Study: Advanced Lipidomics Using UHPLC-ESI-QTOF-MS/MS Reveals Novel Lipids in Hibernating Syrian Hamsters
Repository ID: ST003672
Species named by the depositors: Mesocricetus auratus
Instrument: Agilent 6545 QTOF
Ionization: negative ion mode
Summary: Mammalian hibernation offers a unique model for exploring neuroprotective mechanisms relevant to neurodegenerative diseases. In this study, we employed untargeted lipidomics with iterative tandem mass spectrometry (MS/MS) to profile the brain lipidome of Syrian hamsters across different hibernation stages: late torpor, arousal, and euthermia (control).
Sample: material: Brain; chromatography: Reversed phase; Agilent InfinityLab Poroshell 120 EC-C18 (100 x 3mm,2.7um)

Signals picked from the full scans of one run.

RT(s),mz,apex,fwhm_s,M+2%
727,990.682,5.7e3,4,-
727,637.540,5.3e3,5,-
727,1072.685,5.1e3,4,-
727,915.687,4.6e3,7,-
728,663.556,4.7e3,5,16
729,655.552,3.2e4,4,-
729,775.612,1.7e4,105,-
729,421.297,5.8e3,174,-
729,291.199,3.9e3,99,-
730,681.568,1.5e5,4,-
730,657.522,9.5e3,4,-
730,896.718,4.8e3,3,-
731,706.637,1.1e6,4,12
731,870.704,8.5e4,4,-
731,646.614,2.9e4,4,10
731,810.682,1.8e4,4,-
731,846.659,1.5e4,4,39
731,873.680,1.4e4,4,-
731,952.706,8.5e3,4,-
731,685.593,8.5e3,4,-
731,730.646,5.8e3,4,35
731,708.587,4.8e3,5,-
731,638.608,4.4e3,5,-
732,709.612,1.3e5,4,10
732,680.620,7.4e4,4,-
732,760.607,4.2e4,4,10
732,806.596,6.4e3,4,27
733,828.694,1.7e5,4,11
733,888.714,4.9e4,3,13
733,864.670,4.2e4,4,41
733,891.689,3.6e4,3,12
733,970.716,1.6e4,6,17
733,942.684,5.5e3,5,-
733,1052.720,5.5e3,3,-
733,910.695,5.4e3,4,-
733,1074.700,4.2e3,6,-
734,831.656,1.7e4,4,-
734,840.693,1.5e4,4,15
734,857.672,8.4e3,4,-
734,395.389,5.1e3,30,-
734,834.631,4.8e3,3,-
735,1028.768,7.9e3,4,-
737,872.720,4.5e4,4,-
737,848.675,1.5e4,4,42
737,875.695,1.5e4,4,-
737,812.698,9.8e3,4,15
737,465.467,8.9e3,5,6
737,964.773,3.9e3,4,-
738,708.651,7.1e4,3,9
738,711.626,1.2e4,3,-
738,682.634,1.0e4,5,-
738,684.606,5.8e3,3,-
738,762.622,5.3e3,3,-
738,685.609,4.5e3,4,-
740,1004.767,5.4e3,4,-
740,720.650,2.2e4,4,12
740,726.660,6.9e3,4,15
740,723.625,5.1e3,6,-
740,694.635,2.8e4,4,15
740,697.610,6.8e3,4,15
742,784.622,1.2e4,4,16
742,854.707,4.7e3,4,-
743,423.420,4.6e3,38,-
744,665.572,1.0e4,5,13
744,691.587,8.9e3,5,12
746,683.582,1.2e4,3,-
746,685.554,4.4e3,4,46
746,709.598,3.2e4,3,11
746,735.613,4.9e3,3,18
747,1056.799,7.1e3,3,33
748,696.650,3.9e3,4,-
748,734.666,5.2e3,4,18
748,992.803,4.1e3,4,25
749,479.483,8.5e3,5,8
749,666.639,4.6e3,4,10
749,708.651,4.5e4,3,16
749,711.625,1.0e4,3,12
749,684.605,5.0e3,3,44
751,1032.799,5.3e3,3,26
753,982.783,4.0e3,4,22
757,710.666,6.3e3,4,-
759,754.691,4.1e3,4,16
760,493.498,4.9e3,5,-
761,719.617,4.0e3,5,16
762,693.603,9.8e3,4,13
762,966.788,4.6e3,4,23
764,737.629,7.0e3,4,14
773,507.514,4.1e3,5,-
778,782.723,4.2e3,4,17
780,778.590,5.5e3,82,-
790,982.020,8.4e3,424,-
852,255.233,6.8e4,422,-
863,339.199,6.8e3,345,-
877,256.236,1.2e4,418,-
889,99.925,5.3e3,347,-
895,325.184,9.3e3,358,-
976,311.168,7.9e3,346,-
993,83.025,7.7e3,350,-
1041,141.017,3.8e4,351,-
1056,223.019,4.5e3,343,-
1076,100.933,2.9e4,347,-
1077,387.026,9.7e3,344,-
1077,469.028,9.2e3,323,-
1077,511.017,7.8e3,296,-
1077,305.022,7.2e3,344,-
1077,675.022,5.1e3,183,7
1077,347.011,4.6e3,325,-
1078,593.020,7.6e3,290,-
1078,799.013,4.8e3,197,-
1079,118.924,3.8e4,7,-
1080,122.969,2.8e4,4,-
1080,99.023,3.7e4,3,-
1080,98.027,8.3e3,3,-
1080,119.924,4.1e3,6,-
1081,127.055,2.6e4,3,-
1081,126.058,6.1e3,3,-
1081,96.960,4.5e3,3,-
1082,152.992,8.7e3,4,-
1082,151.995,5.0e3,3,-
1083,102.976,9.8e3,4,-
